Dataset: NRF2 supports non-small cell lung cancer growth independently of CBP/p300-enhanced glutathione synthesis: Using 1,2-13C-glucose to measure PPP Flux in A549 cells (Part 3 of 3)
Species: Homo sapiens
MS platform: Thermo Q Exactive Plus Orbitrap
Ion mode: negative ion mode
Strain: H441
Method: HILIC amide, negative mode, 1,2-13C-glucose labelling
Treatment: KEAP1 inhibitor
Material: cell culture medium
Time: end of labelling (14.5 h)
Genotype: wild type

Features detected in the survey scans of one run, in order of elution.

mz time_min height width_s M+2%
165.077 1.32 1.2e5 4 -
160.051 1.32 1.2e5 3 -
188.093 1.32 1.2e5 3 -
115.029 1.32 1.2e5 4 -
228.089 1.32 1.1e5 3 -
188.057 1.32 1.1e5 3 -
164.082 1.32 1.1e5 4 -
204.088 1.32 1.0e5 6 -
162.077 1.32 1.0e5 3 -
200.057 1.32 9.7e4 4 -
203.093 1.32 9.5e4 4 -
179.037 1.33 8.2e5 66 -
127.000 1.33 8.0e5 25 -
156.997 1.33 2.0e5 7 -
213.982 1.33 1.3e5 4 -
62.003 1.33 9.5e4 1 -
248.962 1.33 4.7e5 78 -
237.089 1.33 1.5e5 3 -
143.035 1.33 1.5e5 2 -
158.046 1.33 1.4e5 4 -
131.043 1.33 1.2e5 2 -
111.055 1.33 1.1e5 2 -
132.056 1.34 1.4e6 1 -
120.055 1.34 1.0e6 3 -
92.024 1.34 9.8e5 4 -
157.051 1.34 8.3e5 3 -
136.050 1.34 7.1e5 3 -
68.013 1.34 6.7e5 2 -
123.055 1.34 6.5e5 4 -
159.067 1.34 6.4e5 4 -
116.024 1.34 6.0e5 3 -
148.051 1.34 5.8e5 3 -
97.039 1.34 5.5e5 2 -
104.024 1.34 5.1e5 1 -
134.071 1.34 5.0e5 4 -
82.028 1.34 4.3e5 5 -
138.066 1.34 4.3e5 4 -
150.066 1.34 4.1e5 4 -
198.078 1.34 4.1e5 3 -
144.056 1.34 4.0e5 3 -
173.082 1.34 3.9e5 4 -
95.024 1.34 3.9e5 4 -
90.008 1.34 3.5e5 2 -
82.040 1.34 3.2e5 4 -
107.024 1.34 3.0e5 3 -
175.062 1.34 2.9e5 4 -
177.077 1.34 2.8e5 3 -
232.924 1.34 2.8e5 48 -
108.055 1.34 2.7e5 4 -
184.062 1.34 2.3e5 3 -
117.019 1.34 2.2e5 2 -
210.078 1.34 2.1e5 3 -
183.067 1.34 2.0e5 3 -
65.997 1.34 1.9e5 2 -
67.029 1.34 1.9e5 2 -
169.051 1.34 1.8e5 3 -
108.019 1.34 1.7e5 3 -
178.061 1.34 1.7e5 2 -
135.066 1.34 1.6e5 2 -
80.024 1.34 1.5e5 2 -
216.088 1.34 1.5e5 5 -
196.062 1.34 1.4e5 3 -
81.044 1.34 1.4e5 3 -
164.046 1.34 1.3e5 5 -
135.055 1.34 1.3e5 4 -
214.073 1.34 1.3e5 4 -
160.062 1.34 1.2e5 3 -
94.040 1.34 1.1e5 3 -
223.073 1.34 1.1e5 6 -
66.008 1.35 5.2e5 1 -
93.008 1.35 1.5e5 2 -
94.003 1.35 1.1e5 2 -
93.019 1.35 9.8e4 2 -
161.082 1.35 2.4e5 4 -
119.034 1.36 9.4e5 2 -
249.100 1.36 2.8e5 5 -
160.910 1.36 1.4e6 32 -
121.028 1.36 6.2e5 3 -
165.893 1.36 1.6e5 4 -
438.794 1.36 1.1e5 5 -
67.029 1.36 1.6e5 1 -
80.915 1.37 8.6e5 2 -
78.918 1.37 8.3e5 3 -
140.985 1.37 3.2e5 28 -
178.843 1.37 1.7e5 4 -
163.895 1.37 1.6e5 5 -
180.841 1.37 1.5e5 4 -
215.824 1.37 1.2e5 5 -
266.741 1.37 9.7e4 3 -
254.882 1.38 1.8e5 4 -
252.884 1.38 1.5e5 5 -
213.825 1.38 1.8e5 5 -
211.826 1.38 1.1e5 5 -
436.795 1.39 2.2e5 6 -
434.797 1.40 1.1e5 6 -
248.846 1.40 2.7e5 5 -
134.893 1.41 5.4e5 23 -
90.008 1.41 4.6e5 1 -
117.020 1.41 2.4e5 1 -
93.019 1.41 1.5e5 1 -
